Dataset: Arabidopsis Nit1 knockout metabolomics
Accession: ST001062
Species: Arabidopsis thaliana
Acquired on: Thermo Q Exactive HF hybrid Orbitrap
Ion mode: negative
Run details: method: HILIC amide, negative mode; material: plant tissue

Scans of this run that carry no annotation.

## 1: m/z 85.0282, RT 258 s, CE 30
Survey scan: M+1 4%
mz,intensity
55.0176,999
57.0334,468
64.9941,62
85.0283,393

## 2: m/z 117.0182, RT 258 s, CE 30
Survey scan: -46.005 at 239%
mz,intensity
73.0282,999
99.0075,100
99.9245,70
117.0182,213

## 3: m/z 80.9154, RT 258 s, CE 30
mz,intensity
80.9155,999

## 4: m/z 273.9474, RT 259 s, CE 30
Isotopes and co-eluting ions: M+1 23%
mz,intensity
78.9176,15
80.9155,999
273.9478,22

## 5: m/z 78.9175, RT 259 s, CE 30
mz,intensity
78.9176,999

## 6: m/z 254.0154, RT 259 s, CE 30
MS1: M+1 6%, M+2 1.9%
mz,intensity
61.9870,999

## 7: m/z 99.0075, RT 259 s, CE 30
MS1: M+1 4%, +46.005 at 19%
mz,intensity
53.0021,50
68.9968,16
71.0125,999
99.0077,94

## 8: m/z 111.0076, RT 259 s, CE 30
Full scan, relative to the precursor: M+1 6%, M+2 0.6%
mz,intensity
55.0175,325
71.0128,14
75.0807,10
83.0126,999
111.0077,198

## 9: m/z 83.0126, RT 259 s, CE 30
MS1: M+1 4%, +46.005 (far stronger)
mz,intensity
55.0176,820
71.0126,68
83.0126,999

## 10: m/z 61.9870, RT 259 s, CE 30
mz,intensity
61.9870,999

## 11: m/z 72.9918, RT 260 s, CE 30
mz,intensity
50.3313,17
72.9918,999

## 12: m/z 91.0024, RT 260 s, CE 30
mz,intensity
59.0821,999
74.3829,797
80.8383,760

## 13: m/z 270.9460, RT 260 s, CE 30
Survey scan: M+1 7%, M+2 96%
mz,intensity
78.9176,999
270.9456,27

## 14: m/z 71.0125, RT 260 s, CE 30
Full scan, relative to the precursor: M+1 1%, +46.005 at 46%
mz,intensity
53.0019,107
68.9969,38
71.0125,999

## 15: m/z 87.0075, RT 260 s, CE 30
mz,intensity
55.0863,26
59.0125,23
72.9918,98
87.0075,999

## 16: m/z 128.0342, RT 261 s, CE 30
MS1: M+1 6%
mz,intensity
52.6712,10
61.0871,10
73.0776,14
76.3808,13
128.0342,999

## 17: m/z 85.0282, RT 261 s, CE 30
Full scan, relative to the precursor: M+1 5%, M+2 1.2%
mz,intensity
55.0176,999
57.0332,582
57.5460,85
85.0283,446

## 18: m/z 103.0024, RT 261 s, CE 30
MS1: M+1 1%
mz,intensity
59.0125,999
103.0021,47

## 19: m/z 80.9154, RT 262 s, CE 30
mz,intensity
80.9155,999

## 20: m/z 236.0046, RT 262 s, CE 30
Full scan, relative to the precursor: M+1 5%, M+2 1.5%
mz,intensity
61.9870,999
142.9976,105
173.0087,11
189.8123,11

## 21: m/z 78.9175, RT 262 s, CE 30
mz,intensity
78.9176,999

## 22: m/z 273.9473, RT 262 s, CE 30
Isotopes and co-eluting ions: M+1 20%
mz,intensity
78.9175,17
80.9155,999
273.9473,24

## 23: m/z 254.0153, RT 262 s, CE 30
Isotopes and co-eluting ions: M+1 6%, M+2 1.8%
mz,intensity
61.9870,999
142.9976,11

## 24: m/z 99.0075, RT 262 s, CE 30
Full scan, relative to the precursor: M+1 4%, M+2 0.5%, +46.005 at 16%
mz,intensity
53.0019,22
68.9970,16
71.0125,999
99.0077,123

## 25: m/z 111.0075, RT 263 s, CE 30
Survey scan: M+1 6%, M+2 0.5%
mz,intensity
55.0176,281
61.2963,11
83.0126,999
87.3191,10
111.0074,173

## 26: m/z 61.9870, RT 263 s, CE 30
mz,intensity
61.9870,999

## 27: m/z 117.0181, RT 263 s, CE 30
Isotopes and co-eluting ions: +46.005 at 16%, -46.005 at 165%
mz,intensity
73.0282,999
99.0076,99
99.9245,86
117.0182,175

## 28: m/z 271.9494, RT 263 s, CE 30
mz,intensity
61.9871,36
78.9176,999
80.9156,12
271.9493,22

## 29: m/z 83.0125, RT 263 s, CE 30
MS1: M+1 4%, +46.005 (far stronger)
mz,intensity
51.9445,23
55.0176,744
71.0127,43
83.0126,999

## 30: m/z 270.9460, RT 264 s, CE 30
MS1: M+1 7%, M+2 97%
mz,intensity
78.9176,999
270.9463,20
